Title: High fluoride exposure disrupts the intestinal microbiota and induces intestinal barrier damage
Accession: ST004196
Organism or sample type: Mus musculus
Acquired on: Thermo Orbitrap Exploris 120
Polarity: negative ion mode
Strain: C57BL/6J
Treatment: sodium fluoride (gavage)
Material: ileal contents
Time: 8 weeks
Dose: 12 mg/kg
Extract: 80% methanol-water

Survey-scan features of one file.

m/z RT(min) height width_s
359.097 3.00 1.8e6 3
227.140 3.00 6.8e5 3
322.140 3.00 4.5e5 11
330.166 3.01 4.2e5 3
360.140 3.01 3.6e5 3
381.139 3.02 4.6e5 2
447.113 3.02 1.7e6 3
251.103 3.02 4.3e5 2
969.377 3.03 9.3e5 2
176.038 3.03 5.4e5 3
472.158 3.04 9.5e5 2
676.268 3.04 3.4e5 3
619.247 3.04 4.4e5 3
505.204 3.05 6.0e5 3
562.226 3.05 4.2e5 3
278.114 3.05 3.6e5 2
417.175 3.05 6.3e5 3
302.135 3.06 4.3e5 3
415.081 3.06 1.0e6 3
389.121 3.06 3.8e5 2
778.373 3.07 1.4e6 3
245.114 3.07 1.7e6 2
229.155 3.07 1.4e6 2
403.124 3.07 3.8e5 2
415.182 3.08 1.1e6 3
445.134 3.08 1.2e6 2
496.204 3.09 8.4e5 4
450.198 3.09 3.4e5 3
219.087 3.09 1.1e6 2
519.266 3.09 4.5e5 2
221.093 3.10 2.0e6 2
261.007 3.10 9.4e5 6
348.119 3.10 4.3e5 5
487.240 3.10 4.1e5 1
75.009 3.10 1.4e6 1
290.099 3.10 1.0e6 3
707.336 3.10 1.0e6 2
607.187 3.10 9.1e5 2
552.093 3.10 4.0e5 2
665.180 3.11 2.4e6 2
349.012 3.11 1.2e6 3
507.096 3.11 1.2e6 2
611.261 3.11 1.1e6 2
455.214 3.11 1.0e6 2
263.080 3.11 8.6e5 3
431.193 3.11 7.2e5 2
249.087 3.11 6.8e5 2
710.178 3.11 4.6e5 2
204.080 3.11 4.1e5 2
183.113 3.11 3.6e5 2
429.153 3.11 1.5e6 2
271.069 3.11 1.1e6 3
239.059 3.11 9.0e5 2
497.067 3.11 6.1e5 3
551.245 3.11 5.6e5 2
284.125 3.11 5.6e5 5
868.262 3.11 4.7e5 2
161.082 3.11 4.2e5 3
465.143 3.12 9.6e5 3
351.129 3.12 4.9e5 2
313.092 3.12 1.9e6 2
293.078 3.12 7.0e5 2
285.091 3.12 5.4e5 2
158.082 3.13 1.2e6 3
402.122 3.13 8.0e5 2
230.996 3.13 7.7e5 16
324.022 3.13 6.2e5 2
321.064 3.13 5.1e5 3
502.046 3.13 4.4e5 2
246.991 3.13 1.1e6 5
129.019 3.13 7.6e5 32
235.108 3.13 4.7e5 2
265.119 3.13 4.6e5 2
181.050 3.14 1.0e6 3
496.997 3.14 3.6e5 2
343.962 3.14 8.5e5 2
188.986 3.14 6.8e5 8
345.075 3.15 7.2e5 2
408.140 3.15 4.1e5 2
431.093 3.15 3.7e5 2
411.126 3.15 2.8e6 2
360.093 3.15 3.5e5 2
291.098 3.16 2.4e6 2
322.071 3.16 1.4e6 2
295.052 3.16 7.6e5 2
645.309 3.16 5.1e5 2
628.234 3.16 4.2e5 1
361.142 3.16 3.4e5 2
274.038 3.17 6.3e5 4
551.234 3.17 4.2e5 2
588.287 3.17 2.2e6 1
391.146 3.17 1.8e6 2
519.213 3.17 1.7e6 2
241.119 3.17 1.4e6 2
128.035 3.17 1.3e6 2
281.111 3.17 9.0e5 2
588.234 3.17 5.5e5 1
342.130 3.17 5.3e5 4
541.247 3.17 3.7e5 2
342.166 3.18 9.6e5 2
359.054 3.18 9.2e5 2
322.125 3.18 6.4e5 2
295.106 3.18 4.9e5 2
573.185 3.18 4.5e5 2
287.051 3.18 3.6e5 2
455.176 3.18 6.6e5 3
260.032 3.18 4.8e5 3
293.114 3.18 3.9e5 2
539.234 3.19 8.5e5 1
261.087 3.19 1.2e6 2
353.182 3.19 7.9e5 2
395.155 3.20 2.1e6 2
304.104 3.20 6.1e5 2
415.160 3.20 3.5e5 3
232.082 3.20 3.4e5 2
351.119 3.20 3.4e5 2
403.160 3.20 6.9e5 2
506.187 3.20 6.5e5 2
75.009 3.21 1.4e6 2
335.134 3.21 6.3e5 3
479.169 3.21 5.4e5 2
229.155 3.21 5.2e5 2
249.097 3.21 4.9e5 2
401.108 3.21 4.1e5 2
158.082 3.21 1.1e6 2
431.155 3.21 7.4e5 3
146.938 3.21 4.5e5 23
243.146 3.21 3.8e5 2
463.149 3.23 1.5e6 2
387.092 3.23 9.4e5 2
258.991 3.23 1.1e6 4
299.077 3.23 1.0e6 2
427.081 3.23 7.0e5 3
350.895 3.23 5.2e5 2
315.926 3.23 4.1e5 2
195.810 3.23 4.1e5 4
445.134 3.23 3.7e5 2
289.979 3.23 3.6e5 4
303.062 3.24 1.8e6 2
534.191 3.24 6.2e5 2
381.115 3.24 5.9e5 2
382.113 3.24 4.0e5 2
395.155 3.24 1.8e6 2
266.089 3.25 1.2e6 2
241.108 3.25 7.1e5 2
227.103 3.25 7.0e5 3
519.143 3.25 5.3e5 3
451.218 3.25 4.1e5 2
360.177 3.25 6.6e5 2
451.135 3.25 5.5e5 2
164.836 3.26 3.8e5 5
425.075 3.26 1.8e6 3
187.861 3.26 7.2e5 5
197.808 3.26 5.2e5 5
261.124 3.26 3.4e5 2
162.839 3.27 1.1e6 5
160.842 3.27 1.1e6 5
216.087 3.27 3.8e5 2
409.170 3.27 3.5e5 2
469.089 3.27 4.1e5 2
369.177 3.28 2.1e6 2
255.050 3.28 4.8e5 2
388.171 3.28 2.3e6 2
75.009 3.28 1.4e6 4
459.186 3.28 9.0e5 2
456.150 3.28 3.5e5 2
500.235 3.29 6.9e5 2
315.096 3.29 6.9e5 2
263.139 3.29 3.7e5 2
413.065 3.29 3.4e5 2
403.196 3.29 9.4e5 2
275.103 3.29 6.7e5 2
128.035 3.29 6.5e5 2
356.108 3.29 3.8e5 2
329.090 3.29 3.7e5 2
857.282 3.29 3.3e5 1
260.150 3.29 3.3e5 2
617.255 3.30 8.1e5 1
269.103 3.30 7.6e5 3
376.187 3.30 5.5e5 2
393.038 3.30 3.9e5 2
561.218 3.30 3.3e5 2
534.191 3.30 1.0e6 2
356.120 3.30 5.8e5 2
417.103 3.30 2.6e6 2
370.161 3.30 2.4e6 2
778.373 3.30 9.0e5 3
425.142 3.30 6.5e5 2
384.142 3.30 5.0e5 3
321.100 3.30 3.4e5 4
255.033 3.31 6.5e5 3
278.106 3.31 6.0e5 3
314.135 3.31 4.7e5 2
425.165 3.31 4.6e5 3
284.125 3.31 1.7e6 2
252.087 3.31 8.6e5 2
265.075 3.31 7.6e5 4
360.202 3.31 4.0e5 2
598.276 3.31 3.9e5 2
389.181 3.32 1.1e6 4
